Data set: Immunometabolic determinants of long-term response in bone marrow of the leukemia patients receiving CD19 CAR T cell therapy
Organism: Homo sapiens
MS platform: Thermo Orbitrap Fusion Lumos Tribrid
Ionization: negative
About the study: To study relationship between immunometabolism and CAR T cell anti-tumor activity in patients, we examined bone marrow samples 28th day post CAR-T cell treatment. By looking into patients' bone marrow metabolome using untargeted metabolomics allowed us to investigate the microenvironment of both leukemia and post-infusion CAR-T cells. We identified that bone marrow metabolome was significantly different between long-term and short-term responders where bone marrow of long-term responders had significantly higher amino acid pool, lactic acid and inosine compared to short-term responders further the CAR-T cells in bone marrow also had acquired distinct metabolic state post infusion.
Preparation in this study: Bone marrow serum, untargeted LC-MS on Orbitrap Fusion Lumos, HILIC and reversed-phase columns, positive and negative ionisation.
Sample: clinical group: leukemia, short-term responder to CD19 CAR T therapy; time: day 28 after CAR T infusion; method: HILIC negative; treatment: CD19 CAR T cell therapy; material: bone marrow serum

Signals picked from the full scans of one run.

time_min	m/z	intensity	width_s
7.27	187.098	1.3e5	6
7.27	345.016	8.1e4	4
7.28	263.183	5.1e5	2
7.29	180.067	8.6e5	4
7.29	444.084	3.4e5	3
7.29	202.048	2.3e5	3
7.29	366.055	1.3e5	2
7.29	526.087	1.3e5	2
7.29	284.052	1.2e5	3
7.29	216.031	7.8e4	2
7.30	534.138	1.1e6	2
7.30	262.070	4.5e5	4
7.30	362.081	3.6e5	3
7.30	616.141	3.5e5	3
7.30	280.078	3.0e5	4
7.30	205.119	2.6e5	3
7.31	156.053	1.1e6	4
7.31	178.296	5.3e5	9
7.31	698.144	2.0e5	2
7.31	402.062	2.0e5	2
7.31	129.042	1.8e5	3
7.32	96.020	1.2e6	4
7.32	196.059	1.1e6	3
7.32	116.972	5.2e5	4
7.32	238.056	5.0e5	3
7.32	442.069	4.2e5	2
7.32	141.034	3.8e5	9
7.32	360.065	3.7e5	2
7.32	524.072	3.1e5	3
7.32	320.059	3.1e5	3
7.32	140.787	3.1e5	8
7.32	201.038	2.8e5	10
7.32	484.066	1.2e5	2
7.32	606.075	1.2e5	3
7.33	114.056	1.1e6	4
7.33	141.031	9.6e5	8
7.33	261.059	7.2e5	10
7.33	141.036	3.7e5	4
7.33	280.979	2.3e5	8
7.33	99.006	2.1e5	13
7.33	235.020	1.2e5	4
7.33	127.996	9.4e4	4
7.34	96.756	3.8e5	6
7.34	362.982	3.0e5	7
7.34	157.012	2.6e5	3
7.34	499.040	2.3e5	7
7.34	319.039	2.2e5	6
7.35	455.014	7.6e5	7
7.35	118.970	1.8e5	8
7.36	335.034	5.8e5	7
7.36	417.037	5.5e5	7
7.36	76.257	4.7e5	7
7.36	209.004	4.2e5	7
7.36	96.758	3.9e5	7
7.36	70.339	2.9e5	6
7.36	401.042	2.2e5	7
7.36	139.235	2.2e5	7
7.36	79.449	1.8e5	3
7.36	79.451	1.8e5	4
7.37	139.026	1.2e6	2
7.37	368.020	1.1e6	3
7.37	264.035	9.1e5	2
7.37	450.023	7.4e5	2
7.37	253.031	6.7e5	7
7.37	116.972	5.0e5	4
7.37	141.247	4.6e5	4
7.37	537.017	4.4e5	6
7.37	82.003	4.0e5	8
7.37	76.256	3.8e5	6
7.37	117.260	2.0e5	7
7.37	322.084	1.9e5	9
7.37	117.257	1.8e5	7
7.37	473.331	1.3e5	12
7.38	155.033	5.5e5	6
7.38	70.338	3.1e5	6
7.38	120.038	2.2e5	13
7.38	142.833	2.0e5	7
7.39	370.017	1.1e6	2
7.39	452.020	1.1e6	2
7.39	288.014	8.0e5	2
7.39	79.957	4.7e5	2
7.39	126.003	3.6e5	2
7.39	178.299	2.7e5	7
7.40	223.027	3.9e5	5
7.40	305.061	3.3e5	5
7.40	343.062	1.9e5	9
7.41	238.093	1.2e6	4
7.41	153.017	5.0e5	10
7.41	403.083	4.0e5	9
7.44	293.049	3.0e5	16
7.44	304.185	1.2e5	6
7.45	221.067	1.6e5	6
7.45	146.046	1.6e5	3
7.45	117.056	1.1e5	194
7.46	87.009	5.2e5	2
7.46	223.082	9.0e4	113
7.47	116.072	5.6e5	3
7.47	374.045	3.1e5	3
7.47	456.048	2.9e5	3
7.47	292.041	2.8e5	3
7.47	94.981	1.6e5	3
7.47	538.051	1.4e5	3
7.47	358.995	1.2e5	5
7.47	123.116	9.3e4	17
7.47	620.055	7.7e4	2
7.48	276.992	1.4e5	5
7.49	179.038	6.3e5	4
7.49	308.099	4.9e5	4
7.49	233.078	8.9e4	6
7.50	390.039	1.7e5	3
7.50	282.005	1.4e5	3
7.50	272.069	1.4e5	2
7.50	294.051	1.0e5	2
7.51	143.026	8.7e5	3
7.51	391.045	7.0e5	2
7.51	473.048	3.9e5	3
7.51	475.058	3.7e5	2
7.51	260.023	2.7e5	3
7.51	555.051	2.2e5	3
7.51	76.048	1.7e5	2
7.51	221.004	1.3e5	3
7.51	202.041	1.3e5	2
7.51	637.055	9.0e4	3
7.51	199.022	8.4e4	2
7.53	73.030	5.8e5	3
7.53	116.072	4.9e5	22
7.53	90.028	2.8e5	7
7.53	196.061	1.6e5	13
7.53	180.034	1.5e5	6
7.53	173.057	8.4e4	5
7.53	179.038	6.3e5	16
7.53	235.121	1.5e5	5
7.53	352.213	1.2e5	10
7.54	127.001	5.5e5	4
7.54	373.011	1.2e5	5
7.54	305.043	1.0e5	4
7.54	201.038	7.0e4	3
7.55	633.036	6.6e5	4
7.55	143.991	2.2e5	3
7.55	715.040	1.8e5	4
7.55	291.008	1.4e5	5
7.55	362.982	1.0e5	5
7.55	89.023	9.5e4	8
7.56	276.992	1.8e5	5
7.56	358.995	1.4e5	4
7.56	201.020	1.2e5	9
7.57	430.069	1.4e5	4
7.57	512.072	1.0e5	4
7.57	225.024	7.5e4	4
7.58	102.056	8.3e5	4
7.58	184.059	6.2e5	3
7.58	94.981	2.5e5	6
7.58	177.040	1.8e5	16
7.58	221.155	1.7e5	19
7.58	348.065	1.4e5	4
7.58	266.062	1.0e5	3
7.58	112.988	9.8e4	5
7.58	237.062	9.3e4	13
7.58	282.119	8.4e4	4
7.58	101.002	8.0e4	22
7.58	222.035	7.8e4	16
7.58	120.020	7.3e4	9
7.59	159.030	9.1e4	15
7.60	102.028	2.5e5	2
7.60	124.007	2.1e5	9
7.60	555.052	1.2e5	2
7.60	145.050	7.0e4	3
7.60	472.042	6.9e4	3
7.61	203.047	1.2e6	3
7.61	309.042	1.1e6	2
7.61	265.078	9.5e5	2
7.61	389.035	9.2e5	3
7.61	73.029	8.3e5	23
7.61	215.033	5.3e5	22
7.61	391.045	3.9e5	2
7.61	143.026	3.7e5	3
7.61	473.048	2.6e5	2
7.61	105.019	2.0e5	5
7.61	199.022	1.6e5	2
7.61	187.072	1.1e5	4
7.61	242.052	9.4e4	5
7.62	221.004	5.2e5	2
7.62	303.008	3.4e5	2
7.62	385.011	1.7e5	3
7.62	467.014	1.1e5	3
7.62	139.002	7.3e4	3
7.63	75.009	2.7e5	23
7.64	194.989	1.1e6	21
7.64	87.009	6.0e5	19
7.64	127.001	4.0e5	15
7.64	119.035	3.4e5	52
7.64	633.037	2.8e5	7
7.64	143.991	2.7e5	19
7.64	94.981	2.3e5	16
7.64	222.030	1.7e5	8
7.64	280.997	1.7e5	8
7.64	303.034	1.2e5	6
7.64	201.020	1.1e5	7
7.64	154.996	1.0e5	20
7.64	371.045	9.5e4	8
